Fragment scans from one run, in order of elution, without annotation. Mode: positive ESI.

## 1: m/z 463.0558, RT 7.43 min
219.095;100.0 | 134.096;92.8 | 244.970;38.5 | 460.303;33.8 | 179.002;29.2 | 208.994;28.5 | 180.998;27.7 | 463.059;27.1 | 206.997;26.0 | 242.972;24.3

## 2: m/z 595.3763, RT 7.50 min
595.380;100.0 | 184.073;4.6 | 153.075;4.0 | 331.190;4.0 | 577.463;4.0 | 146.108;3.8 | 114.128;3.7 | 185.111;3.7 | 229.100;3.7 | 483.736;3.7

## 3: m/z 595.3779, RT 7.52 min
595.382;100.0 | 581.396;4.0 | 170.107;3.9 | 331.161;3.8 | 554.161;3.8 | 524.296;3.6 | 149.100;3.6 | 301.138;3.4 | 509.254;3.2 | 293.237;3.1

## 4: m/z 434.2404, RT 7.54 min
434.242;100.0 | 335.125;5.5 | 408.299;4.2 | 398.266;3.9 | 349.284;3.5 | 431.198;3.5 | 101.006;3.1 | 319.930;3.0 | 265.126;2.9 | 185.128;2.3

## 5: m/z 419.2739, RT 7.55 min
419.277;100.0 | 337.212;9.1 | 402.809;6.5 | 334.114;6.4 | 230.924;5.6 | 342.277;5.4 | 124.079;5.1 | 170.125;5.1 | 235.060;4.5 | 333.162;3.7

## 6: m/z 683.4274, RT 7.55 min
683.436;100.0 | 678.448;7.3 | 535.776;7.1 | 641.184;7.0 | 436.243;6.4 | 556.203;6.4 | 134.098;4.8 | 375.241;4.1

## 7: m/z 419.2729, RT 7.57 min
419.277;100.0 | 293.142;6.5 | 109.101;6.1 | 142.061;6.1 | 197.130;5.9 | 155.066;5.2 | 406.161;5.1 | 410.751;4.1 | 255.157;4.0 | 353.165;3.9

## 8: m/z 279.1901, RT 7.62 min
149.023;100.0 | 150.028;22.1 | 279.192;19.2 | 121.028;10.5 | 277.210;8.7 | 205.083;7.1 | 196.856;6.7 | 107.047;6.4 | 277.236;6.3 | 189.162;4.7

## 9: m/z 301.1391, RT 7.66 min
301.141;100.0 | 111.080;9.7 | 258.203;7.4 | 149.133;7.3 | 144.066;6.9 | 299.241;5.0

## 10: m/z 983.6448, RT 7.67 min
983.650;100.0 | 393.267;3.5 | 500.281;2.5 | 633.249;2.5

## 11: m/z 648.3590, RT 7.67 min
648.359;100.0 | 375.247;21.8 | 535.292;8.5 | 218.114;8.2 | 417.108;6.3 | 386.249;5.9 | 337.127;5.7 | 609.294;5.6 | 646.405;5.6 | 371.245;5.5

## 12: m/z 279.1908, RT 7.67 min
149.023;100.0 | 279.192;27.6 | 150.028;10.0 | 205.083;8.3 | 151.025;6.4 | 76.045;4.2 | 271.105;4.1

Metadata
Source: Cyanobacteria
Mass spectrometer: maXis
Preparation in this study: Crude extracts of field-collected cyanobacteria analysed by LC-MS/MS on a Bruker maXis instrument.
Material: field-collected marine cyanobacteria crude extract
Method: maXis LC-MS/MS
Title: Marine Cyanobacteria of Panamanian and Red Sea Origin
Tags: cyanobacteria
Accession: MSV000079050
